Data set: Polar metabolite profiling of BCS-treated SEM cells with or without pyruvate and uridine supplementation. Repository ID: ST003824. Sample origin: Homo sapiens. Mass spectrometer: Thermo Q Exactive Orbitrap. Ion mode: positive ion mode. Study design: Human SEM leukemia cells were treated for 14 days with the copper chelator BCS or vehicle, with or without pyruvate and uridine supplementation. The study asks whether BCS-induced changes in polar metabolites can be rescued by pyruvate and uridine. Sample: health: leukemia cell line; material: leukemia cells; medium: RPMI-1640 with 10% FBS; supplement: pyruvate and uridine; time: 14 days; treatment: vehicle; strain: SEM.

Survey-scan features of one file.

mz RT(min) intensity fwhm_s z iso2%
136.075 10.00 5.6e4 7 - -
173.021 10.03 2.4e5 10 - -
184.005 10.03 2.4e5 19 - -
543.025 10.03 1.6e5 13 - -
376.024 10.03 1.3e5 9 - -
272.999 10.03 1.3e5 10 - -
716.150 10.03 1.2e5 13 - -
491.088 10.03 1.0e5 13 - -
237.169 10.03 1.0e5 481 - -
610.177 10.03 8.4e4 509 - -
309.078 10.03 7.5e4 9 - -
445.976 10.03 7.0e4 71 - -
442.035 10.03 5.9e4 7 - -
134.081 10.03 5.8e4 10 - -
680.472 10.03 5.6e4 105 - -
352.319 10.03 5.1e4 83 - -
159.112 10.03 4.5e4 13 - -
115.050 10.03 4.3e4 7 - -
475.093 10.05 4.6e5 13 1 -
196.060 10.05 4.3e5 15 1 -
128.143 10.05 3.9e5 127 - -
113.107 10.05 3.3e5 636 - -
213.159 10.05 1.1e5 19 - -
981.134 10.05 1.1e5 7 - -
134.117 10.05 1.0e5 12 - -
71.072 10.05 1.0e5 6 - -
310.111 10.05 1.0e5 27 - -
328.123 10.05 8.0e4 12 - -
269.210 10.05 7.5e4 39 - -
722.503 10.05 6.2e4 22 - -
87.104 10.05 5.9e4 32 - -
133.086 10.05 5.6e4 32 - -
155.129 10.05 5.0e4 24 - -
216.086 10.08 2.9e5 15 - -
415.078 10.08 2.3e5 12 1 -
499.061 10.08 2.0e5 10 - -
214.071 10.08 2.0e5 16 - -
448.045 10.08 1.4e5 9 - -
180.065 10.08 1.3e5 13 - -
253.104 10.08 1.3e5 136 - -
215.102 10.08 1.3e5 19 - -
441.160 10.08 9.7e4 18 - -
446.092 10.08 9.1e4 16 - -
164.102 10.08 8.5e4 16 - -
271.103 10.08 8.5e4 13 - -
229.198 10.08 7.9e4 414 - -
413.062 10.08 7.5e4 13 - -
162.054 10.08 7.2e4 23 - -
72.044 10.08 6.8e4 7 - -
234.096 10.08 6.8e4 15 - -
295.210 10.08 6.6e4 139 - -
200.128 10.08 6.4e4 33 - -
190.071 10.08 6.2e4 15 - -
274.103 10.08 6.0e4 36 - -
127.050 10.08 5.7e4 73 - -
167.154 10.08 5.5e4 77 - -
142.086 10.08 5.3e4 111 - -
425.042 10.08 4.9e4 9 - -
198.076 10.08 4.9e4 9 - -
118.065 10.08 4.9e4 13 - -
185.117 10.08 4.7e4 6 - -
380.097 10.08 4.4e4 21 - -
84.044 10.10 3.5e5 21 - -
342.041 10.10 1.5e5 12 - -
171.076 10.10 8.4e4 16 - -
397.067 10.10 7.5e4 15 - -
294.081 10.10 5.9e4 18 - -
107.070 10.10 5.2e4 80 - -
110.060 10.10 4.0e4 13 - -
132.102 10.13 7.8e4 209 - -
259.092 10.13 6.2e4 36 - -
253.066 10.13 5.6e4 19 - -
489.113 10.15 4.5e5 10 1 -
166.078 10.15 2.7e5 7 - -
166.065 10.15 2.4e5 9 - -
167.068 10.15 1.6e5 15 - -
428.081 10.15 1.3e5 19 - -
156.029 10.15 1.1e5 18 - -
273.119 10.15 9.4e4 9 - -
384.092 10.15 8.8e4 7 - -
431.071 10.15 8.2e4 15 - -
166.127 10.15 7.6e4 10 - -
213.087 10.15 7.6e4 59 - -
178.071 10.15 7.4e4 13 - -
211.169 10.15 6.6e4 44 - -
181.122 10.15 5.9e4 103 - -
160.060 10.15 4.9e4 71 - -
283.174 10.15 4.2e4 12 - -
81.044 10.15 4.0e4 42 - -
320.107 10.18 5.3e5 10 1 -
233.026 10.18 3.7e5 10 - -
450.016 10.18 3.1e5 17 1 -
205.081 10.18 2.6e5 10 - -
224.076 10.18 2.5e5 30 - -
611.094 10.18 1.1e5 15 - -
255.008 10.18 1.0e5 32 - -
235.056 10.18 8.3e4 19 - -
181.083 10.18 7.1e4 10 - -
74.023 10.18 6.0e4 16 - -
684.194 10.18 4.9e4 52 - -
330.007 10.18 4.6e4 12 - -
647.453 10.18 4.5e4 53 - -
235.153 10.18 4.0e4 33 - -
338.118 10.18 4.0e4 27 - -
363.170 10.18 3.9e4 10 - -
132.065 10.20 5.4e5 15 - -
278.086 10.20 3.5e5 18 - -
337.086 10.20 2.2e5 26 - -
277.102 10.20 1.9e5 16 - -
303.081 10.20 1.8e5 15 - -
232.081 10.20 1.6e5 19 - -
323.106 10.20 1.6e5 18 - -
324.091 10.20 1.5e5 29 - -
206.065 10.20 1.1e5 36 - -
325.041 10.20 1.1e5 12 - -
773.143 10.20 8.2e4 7 - -
296.062 10.20 7.4e4 9 - -
572.064 10.20 6.9e4 11 - -
292.113 10.20 6.8e4 42 - -
464.371 10.20 6.1e4 19 - -
304.065 10.20 6.0e4 21 - -
239.066 10.20 5.9e4 20 - -
491.031 10.20 5.8e4 15 - -
532.438 10.20 5.8e4 33 - -
266.087 10.20 5.6e4 26 - -
287.086 10.20 5.1e4 6 - -
450.003 10.20 5.0e4 9 - -
146.044 10.20 4.5e4 13 - -
182.165 10.20 4.2e4 29 - -
174.039 10.23 2.9e5 16 - -
186.062 10.23 2.7e5 14 - -
257.076 10.23 1.4e5 30 - -
296.096 10.23 1.3e5 9 - -
260.075 10.23 1.1e5 30 - -
791.146 10.23 1.0e5 14 1 -
212.042 10.23 9.9e4 9 - -
183.101 10.23 6.4e4 472 - -
436.065 10.23 6.3e4 13 - -
256.029 10.23 6.1e4 13 - -
128.034 10.23 6.0e4 22 - -
153.065 10.23 5.1e4 35 - -
365.080 10.23 4.9e4 15 - -
109.101 10.23 4.1e4 33 - -
136.075 10.23 4.0e4 298 - -
191.066 10.25 4.4e5 27 - -
625.109 10.25 3.7e5 12 1 -
161.164 10.25 1.8e5 149 - -
348.068 10.25 1.5e5 15 - -
173.055 10.25 1.3e5 26 - -
322.075 10.25 1.1e5 23 - -
248.076 10.25 1.1e5 12 - -
298.076 10.25 1.0e5 11 - -
338.340 10.25 9.2e4 12 - -
451.117 10.25 9.1e4 10 - -
337.030 10.25 7.4e4 26 - -
965.091 10.25 7.1e4 9 - -
233.076 10.25 6.8e4 33 - -
431.381 10.25 5.8e4 42 - -
325.075 10.25 5.1e4 18 - -
160.096 10.25 5.0e4 105 - -
136.061 10.28 5.4e5 58 - -
405.007 10.28 5.0e5 12 1 -
168.065 10.28 4.4e5 9 - -
422.034 10.28 4.0e5 12 1 -
319.075 10.28 3.6e5 23 1 -
230.065 10.28 3.5e5 15 - -
126.055 10.28 2.1e5 12 - -
141.040 10.28 1.7e5 14 - -
301.065 10.28 1.3e5 15 - -
414.057 10.28 9.5e4 18 - -
260.052 10.28 9.5e4 11 - -
422.108 10.28 6.8e4 8 - -
380.165 10.28 5.7e4 103 - -
70.007 10.28 4.2e4 11 - -
360.112 10.30 1.4e5 18 - -
646.039 10.30 1.2e5 14 - -
426.988 10.30 8.5e4 14 - -
255.064 10.30 8.3e4 11 - -
97.028 10.30 6.8e4 12 - -
912.158 10.30 6.3e4 9 - -
127.039 10.30 5.7e4 6 - -
138.091 10.30 5.3e4 475 - -
193.158 10.30 5.0e4 219 - -
397.123 10.30 5.0e4 9 - -
616.068 10.30 4.6e4 9 - -
274.273 10.30 4.2e4 110 - -
350.070 10.33 3.5e5 29 1 -
615.148 10.33 1.5e5 11 1 -
324.057 10.33 1.3e5 11 - -
368.080 10.33 1.3e5 41 - -
322.016 10.33 1.2e5 15 - -
332.059 10.33 9.7e4 40 - -
284.196 10.33 9.5e4 33 - -
214.180 10.33 6.0e4 230 - -
208.044 10.33 5.7e4 18 - -
155.070 10.33 4.9e4 236 - -
653.141 10.33 4.7e4 12 - -
708.040 10.33 3.9e4 6 - -
652.048 10.35 2.2e5 17 1 -
341.026 10.35 6.7e4 36 - -
174.997 10.35 4.1e4 18 - -
276.118 10.38 1.5e5 24 - -
351.041 10.38 7.1e4 9 - -
291.081 10.38 5.5e4 8 - -
319.086 10.38 4.4e4 9 - -
156.101 10.38 4.0e4 423 - -
757.079 10.40 1.8e5 11 1 -
248.123 10.40 1.2e5 21 - -
216.086 10.43 1.9e5 8 - -
235.092 10.43 8.9e4 15 - -
441.161 10.43 4.0e4 12 - -
365.066 10.45 1.8e5 24 - -
247.092 10.45 1.3e5 15 - -
190.992 10.45 8.1e4 11 - -
262.150 10.45 3.9e4 8 - -
209.003 10.48 1.4e5 12 - -
187.071 10.48 8.8e4 12 - -
252.992 10.48 8.7e4 14 - -
347.165 10.48 5.5e4 11 - -
204.134 10.48 5.3e4 20 - -
274.974 10.48 4.1e4 11 - -
88.112 10.50 2.2e5 102 - -
597.997 10.50 8.7e4 26 1 -
139.050 10.53 6.3e4 475 - -
349.052 10.53 4.8e4 8 - -
268.102 10.53 4.4e4 21 - -
232.140 10.56 1.6e5 17 - -
146.165 10.58 5.2e5 18 1 -
129.138 10.58 1.4e5 20 - -
243.058 10.58 4.5e4 6 - -
221.076 10.61 2.0e5 17 - -
390.062 10.61 2.0e5 44 - -
118.079 10.61 1.8e5 29 - -
142.026 10.61 7.5e4 17 - -
243.964 10.61 4.4e4 11 - -
72.081 10.63 1.5e5 32 - -
89.107 10.63 1.3e5 23 - -
157.080 10.63 6.0e4 34 - -
342.101 10.66 4.6e4 29 - -
402.031 10.66 4.5e4 14 - -
130.122 10.66 4.2e4 151 - -
232.042 10.68 4.2e5 17 - -
281.029 10.68 2.9e5 11 - -
184.066 10.68 1.1e5 15 - -
245.112 10.68 1.1e5 9 - -
357.054 10.68 8.0e4 11 - -
164.084 10.68 7.0e4 31 - -
70.065 10.68 4.9e4 39 - -
297.002 10.68 4.8e4 9 - -
176.139 10.68 4.7e4 37 - -
184.084 10.68 4.7e4 11 - -
293.195 10.68 4.5e4 466 - -
385.001 10.68 4.4e4 12 - -
234.076 10.71 3.5e5 15 - -
335.072 10.71 2.4e5 11 - -
248.087 10.71 2.1e5 14 - -
230.026 10.71 1.8e5 14 - -
214.032 10.71 1.7e5 14 - -
391.100 10.71 1.4e5 8 - -
475.093 10.71 1.3e5 12 - -
387.069 10.71 1.3e5 9 - -
262.102 10.71 1.2e5 29 - -
261.120 10.71 1.0e5 17 - -
319.159 10.71 9.4e4 11 - -
225.070 10.71 8.6e4 9 - -
383.114 10.71 8.1e4 9 - -
244.066 10.71 7.6e4 14 - -
233.026 10.71 7.6e4 12 - -
285.093 10.71 7.5e4 17 - -
307.025 10.71 6.1e4 14 - -
318.078 10.71 6.0e4 29 - -
355.025 10.71 5.8e4 12 - -
611.178 10.71 4.2e4 420 - -
260.043 10.71 3.9e4 9 - -
290.145 10.73 3.2e5 9 1 -
186.077 10.73 1.5e5 14 - -
170.057 10.73 1.2e5 17 - -
347.057 10.73 9.1e4 21 - -
250.050 10.73 8.2e4 26 - -
324.057 10.73 7.3e4 12 - -
283.018 10.73 6.2e4 8 - -
134.027 10.73 6.1e4 9 - -
301.015 10.73 6.0e4 11 - -
110.071 10.73 5.7e4 58 - -
280.065 10.73 5.5e4 9 - -
246.000 10.73 5.1e4 14 - -
365.008 10.73 5.1e4 8 - -
386.144 10.73 4.8e4 6 - -
305.108 10.73 4.6e4 6 - -
386.990 10.73 4.5e4 11 - -
338.075 10.76 8.2e4 8 - -
354.037 10.76 6.1e4 14 - -
245.056 10.76 5.8e4 9 - -
329.060 10.76 5.3e4 21 - -
337.060 10.76 4.0e4 6 - -
299.036 10.78 3.3e5 11 1 -
184.048 10.78 2.3e5 11 - -
369.051 10.78 1.5e5 12 - -
347.070 10.81 1.4e5 26 - -
262.139 10.81 1.1e5 12 - -
315.010 10.81 8.3e4 11 - -
155.081 10.81 5.0e4 41 - -
178.992 10.81 4.7e4 6 - -
273.071 10.84 2.1e5 11 - -
277.054 10.84 1.4e5 14 - -
304.160 10.84 8.8e4 11 - -
142.948 10.84 8.7e4 17 - -
133.060 10.86 2.7e5 17 - -
257.076 10.86 1.2e5 14 - -
164.128 10.86 1.2e5 34 - -
294.081 10.86 7.6e4 26 - -
289.053 10.86 7.0e4 17 - -
322.111 10.89 1.1e5 11 - -
447.065 10.91 1.5e5 11 - -
309.039 10.91 5.4e4 52 - -
389.128 10.94 4.5e4 11 - -
395.997 10.94 3.9e4 6 - -
252.992 10.96 4.3e5 11 1 -
482.995 10.96 1.3e5 12 - -
261.071 10.96 6.1e4 12 - -
414.948 10.96 6.0e4 9 - -
276.154 10.96 4.7e4 9 - -
340.085 10.99 3.2e5 12 - -
389.078 10.99 2.7e5 12 1 -
181.008 10.99 2.6e5 12 - -
205.081 10.99 9.7e4 11 - -
268.966 10.99 7.4e4 12 - -
468.998 10.99 7.4e4 8 - -
200.040 10.99 6.2e4 12 - -
461.000 10.99 5.4e4 8 - -
476.977 10.99 5.3e4 8 - -
392.967 10.99 4.8e4 8 - -
304.065 10.99 4.5e4 15 - -
241.066 10.99 4.3e4 12 - -
196.982 10.99 4.3e4 11 - -
367.096 11.01 3.9e5 35 1 -
246.984 11.01 2.7e5 11 - -
447.016 11.01 1.6e5 9 - -
337.029 11.01 1.2e5 12 - -
454.996 11.01 7.6e4 9 - -
356.057 11.01 6.5e4 11 - -
165.051 11.01 6.4e4 21 - -
322.075 11.01 6.4e4 21 - -
489.083 11.01 6.1e4 15 - -
260.196 11.01 5.3e4 12 - -
366.064 11.01 5.0e4 21 - -
254.086 11.01 4.6e4 12 - -
405.051 11.01 4.5e4 11 - -
677.085 11.01 4.5e4 21 - -
360.138 11.01 4.4e4 12 - -
313.065 11.04 2.6e5 12 1 -
442.061 11.04 2.3e5 9 - -
349.086 11.04 2.2e5 12 1 -
331.075 11.04 2.0e5 14 1 -
334.075 11.04 1.9e5 12 - -
462.991 11.04 8.1e4 9 - -
208.045 11.04 7.2e4 12 - -
190.034 11.04 6.9e4 12 - -
364.097 11.04 5.5e4 38 - -
273.036 11.04 5.3e4 11 - -
339.101 11.04 5.3e4 37 - -
276.070 11.04 5.2e4 27 - -
333.044 11.04 4.8e4 44 - -
441.064 11.04 4.7e4 8 - -
158.117 11.04 4.2e4 233 - -
160.075 11.06 1.0e5 55 - -
303.081 11.06 7.6e4 14 - -
611.019 11.06 6.6e4 15 - -
567.108 11.06 4.2e4 37 - -
589.041 11.09 3.1e5 17 1 -
759.966 11.09 1.5e5 23 1 -
428.072 11.09 6.0e4 11 - -
737.989 11.11 6.0e5 14 1 17
627.943 11.11 1.7e5 20 1 -
753.962 11.11 1.1e5 17 - -
507.961 11.11 5.4e4 15 - -
184.066 11.11 5.3e4 17 - -
205.154 11.11 4.4e4 15 - -
185.164 11.11 3.9e4 89 - -
567.058 11.14 1.5e5 12 - -
746.093 11.14 1.2e5 12 1 -
139.018 11.14 1.1e5 407 - -
194.084 11.14 9.1e4 43 - -
97.991 11.14 7.3e4 52 - -
809.004 11.14 6.4e4 9 - -
734.056 11.14 4.1e4 8 - -
589.006 11.17 2.6e5 14 1 17
214.090 11.17 2.6e5 23 - -
97.028 11.17 1.8e5 14 - -
911.998 11.17 1.5e5 12 1 -
546.998 11.17 1.4e5 14 1 -
382.076 11.17 1.2e5 18 - -
97.026 11.17 9.3e4 12 - -
545.952 11.17 6.7e4 18 - -
348.068 11.19 2.9e5 21 - -
551.951 11.19 1.4e5 24 1 -
567.966 11.19 1.1e5 21 - -
586.973 11.19 5.7e4 17 - -
933.973 11.19 5.6e4 9 - -
484.127 11.19 4.8e4 35 - -
